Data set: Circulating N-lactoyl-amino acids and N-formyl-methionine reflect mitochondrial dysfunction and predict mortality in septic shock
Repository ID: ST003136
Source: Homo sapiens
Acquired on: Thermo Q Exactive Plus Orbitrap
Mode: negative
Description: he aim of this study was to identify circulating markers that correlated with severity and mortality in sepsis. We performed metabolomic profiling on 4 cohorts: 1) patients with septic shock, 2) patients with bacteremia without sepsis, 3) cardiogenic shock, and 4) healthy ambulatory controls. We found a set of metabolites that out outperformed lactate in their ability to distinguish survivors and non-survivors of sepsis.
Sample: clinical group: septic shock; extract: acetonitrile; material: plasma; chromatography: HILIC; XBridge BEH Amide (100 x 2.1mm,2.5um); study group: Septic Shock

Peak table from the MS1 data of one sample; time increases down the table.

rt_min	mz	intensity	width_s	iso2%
4.82	136.040	6.8e4	15	-
4.82	267.010	5.3e4	6	-
4.82	144.006	4.9e4	8	-
4.84	165.023	7.0e5	7	-
4.84	264.035	4.4e5	8	-
4.84	236.060	3.3e5	6	-
4.84	97.041	2.9e5	128	-
4.84	339.092	2.7e5	9	-
4.84	239.991	2.1e5	9	-
4.84	350.078	1.7e5	9	-
4.84	196.061	9.6e4	6	-
4.84	88.988	8.5e4	15	-
4.84	380.072	8.3e4	11	-
4.84	122.025	6.8e4	19	-
4.84	127.999	6.7e4	18	-
4.84	159.066	6.1e4	6	-
4.84	167.035	5.6e4	6	-
4.84	171.066	5.5e4	16	-
4.84	409.035	5.1e4	5	-
4.84	286.017	5.0e4	8	-
4.86	365.089	6.9e5	6	-
4.86	189.088	4.2e5	7	-
4.86	134.028	3.3e5	6	-
4.86	226.996	2.0e5	15	-
4.86	415.161	2.0e5	8	-
4.86	531.109	1.9e5	5	-
4.86	534.050	1.9e5	5	-
4.86	136.007	1.6e5	8	-
4.86	152.996	1.5e5	5	-
4.86	197.031	1.5e5	6	-
4.86	221.951	1.3e5	5	-
4.86	246.992	1.1e5	5	-
4.86	112.937	1.0e5	6	-
4.86	514.138	9.4e4	5	-
4.86	228.993	7.0e4	15	-
4.86	267.124	6.6e4	6	-
4.88	218.103	1.2e6	6	-
4.88	204.088	1.2e6	5	-
4.88	329.029	1.0e6	6	-
4.88	74.025	5.9e5	6	-
4.88	198.075	5.6e5	6	-
4.88	117.069	3.6e5	6	-
4.88	296.135	3.5e5	6	-
4.88	451.103	2.8e5	5	-
4.88	200.969	2.3e5	7	-
4.88	364.093	1.8e5	8	-
4.88	167.021	1.6e5	8	-
4.88	215.104	1.5e5	5	-
4.88	220.065	1.1e5	3	-
4.88	345.003	9.1e4	5	-
4.88	156.064	8.9e4	6	-
4.88	80.965	8.8e4	5	-
4.88	192.030	8.8e4	11	-
4.88	200.986	5.9e4	7	-
4.88	341.073	5.8e4	5	-
4.89	83.025	1.2e6	20	-
4.89	98.025	9.0e5	8	-
4.89	326.109	7.1e5	14	-
4.89	210.088	4.2e5	5	-
4.89	291.109	4.1e5	6	-
4.89	134.895	4.0e5	8	-
4.89	104.036	3.9e5	6	-
4.89	307.047	3.9e5	6	-
4.89	418.001	3.4e5	5	-
4.89	84.046	2.8e5	6	-
4.89	273.000	2.6e5	5	-
4.89	345.097	2.5e5	6	-
4.89	476.025	2.4e5	5	-
4.89	367.136	2.4e5	6	-
4.89	124.011	2.0e5	7	-
4.89	334.095	1.9e5	6	-
4.89	333.056	1.5e5	7	-
4.89	283.097	1.4e5	5	-
4.89	346.966	1.4e5	5	-
4.89	135.012	1.3e5	5	-
4.89	136.892	1.2e5	8	-
4.89	147.043	1.2e5	9	-
4.89	226.083	1.1e5	5	-
4.89	245.971	8.7e4	6	-
4.89	327.065	7.5e4	11	-
4.89	338.073	7.2e4	7	-
4.89	70.030	7.1e4	6	-
4.89	278.981	6.8e4	8	-
4.89	308.062	6.7e4	7	-
4.89	158.989	5.6e4	12	-
4.91	281.067	5.8e5	6	-
4.91	310.114	4.8e5	6	-
4.91	174.077	4.5e5	7	-
4.91	275.032	4.0e5	5	-
4.91	227.961	3.6e5	5	-
4.91	257.079	3.4e5	6	-
4.91	206.010	3.3e5	13	-
4.91	369.121	3.1e5	17	-
4.91	189.040	2.4e5	6	-
4.91	156.053	2.2e5	17	-
4.91	286.978	2.1e5	5	-
4.91	142.998	2.0e5	7	-
4.91	328.125	1.9e5	5	-
4.91	210.038	1.8e5	11	-
4.91	356.120	1.6e5	8	-
